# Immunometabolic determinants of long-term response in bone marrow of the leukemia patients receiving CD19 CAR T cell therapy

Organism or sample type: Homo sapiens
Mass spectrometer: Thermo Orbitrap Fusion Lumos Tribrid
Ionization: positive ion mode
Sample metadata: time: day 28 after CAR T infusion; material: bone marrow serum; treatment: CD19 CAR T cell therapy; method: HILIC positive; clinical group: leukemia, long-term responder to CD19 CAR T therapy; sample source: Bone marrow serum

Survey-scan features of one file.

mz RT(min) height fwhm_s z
80.1309 9.48 7.6e5 12 -
106.0862 9.48 5.8e5 17 -
392.0559 9.49 1.2e6 3 1
125.1073 9.49 6.4e5 7 -
414.0378 9.49 2.8e5 3 -
399.1447 9.49 2.2e5 6 1
139.9879 9.50 7.8e5 4 -
111.0553 9.50 7.3e5 3 -
175.0535 9.50 2.1e5 21 -
427.0952 9.51 4.7e5 4 -
124.0869 9.51 4.3e5 18 -
449.0773 9.51 1.7e5 3 -
74.0964 9.53 7.8e5 46 -
118.0862 9.53 5.3e5 9 -
122.0812 9.55 2.5e5 17 -
309.1659 9.56 5.0e5 5 1
104.9923 9.59 6.9e5 14 -
200.0407 9.60 1.7e5 15 -
126.1365 9.62 1.1e6 25 -
325.1608 9.62 7.2e5 3 -
347.1426 9.62 2.1e5 3 -
186.9953 9.63 2.6e5 14 -
262.9817 9.63 2.2e5 11 -
139.9879 9.64 8.4e5 17 -
115.0866 9.64 4.0e5 5 -
142.9481 9.64 3.1e5 15 -
280.9544 9.64 2.6e5 15 -
241.0240 9.64 2.5e5 11 -
236.9984 9.64 1.8e5 14 -
313.2352 9.68 7.7e5 68 -
327.2508 9.68 3.2e5 53 -
357.2613 9.70 3.1e5 13 1
130.0863 9.71 4.3e5 8 1
487.2132 9.72 5.2e5 3 1
118.0862 9.76 3.3e5 19 -
138.0274 9.79 6.3e5 2 -
410.0460 9.80 2.5e5 5 1
225.0722 9.80 2.0e5 11 -
202.0561 9.81 1.5e6 12 1
368.0328 9.81 1.5e6 8 -
125.0251 9.81 1.4e6 11 1
143.0357 9.81 1.1e6 11 -
138.0274 9.81 8.8e5 2 1
325.0232 9.81 6.5e5 9 1
369.0339 9.81 6.3e5 8 -
160.0455 9.81 6.0e5 11 -
370.0306 9.81 6.0e5 7 1
408.0479 9.81 5.6e5 6 -
244.0318 9.81 5.4e5 12 -
327.0070 9.81 4.7e5 11 1
226.0212 9.81 3.7e5 12 -
225.0089 9.81 3.6e5 8 -
410.0108 9.81 3.3e5 9 -
411.0077 9.81 2.9e5 9 1
469.0180 9.81 2.9e5 6 -
385.0316 9.81 2.6e5 6 1
409.0492 9.81 2.5e5 6 -
367.0208 9.81 2.5e5 6 -
300.0243 9.81 2.1e5 16 -
470.0194 9.81 1.8e5 6 -
265.0521 9.81 1.7e5 10 -
471.0166 9.81 1.6e5 6 1
270.0311 9.81 1.5e5 9 -
123.0404 9.82 1.0e6 9 1
282.0137 9.82 8.2e5 16 -
409.0093 9.82 7.0e5 9 -
345.0174 9.82 4.1e5 9 1
348.0391 9.82 3.2e5 9 1
389.0157 9.82 2.9e5 10 1
449.0241 9.82 2.7e5 6 1
308.0246 9.82 2.6e5 14 1
326.0572 9.82 2.0e5 8 1
143.0186 9.82 1.8e5 9 -
296.9893 9.82 1.7e5 13 -
82.0137 9.82 1.6e5 11 -
178.2876 9.82 1.6e5 4 -
307.0128 9.83 1.4e6 9 1
299.9865 9.83 1.3e6 14 1
222.0014 9.83 5.8e5 16 -
203.0067 9.83 3.3e5 15 -
285.0083 9.83 2.9e5 14 -
126.1364 9.84 1.0e6 11 -
266.9977 9.84 6.3e5 13 1
167.0549 9.84 5.7e5 12 -
206.0274 9.84 2.7e5 14 -
166.0480 9.84 1.8e5 12 -
245.0329 9.84 1.8e5 11 -
246.0293 9.84 1.6e5 9 -
161.0295 9.84 1.6e5 10 -
284.0112 9.84 1.6e5 11 -
303.9920 9.85 1.7e5 9 -
183.0116 9.85 1.6e5 13 -
283.0154 9.87 1.5e5 16 -
139.9879 9.88 7.2e5 6 -
349.0008 9.88 3.5e5 15 1
275.0250 9.88 3.0e5 18 -
340.9629 9.88 2.6e5 17 1
247.0041 9.92 9.3e5 18 1
322.9901 9.93 2.3e5 17 -
165.0588 9.93 2.2e5 9 -
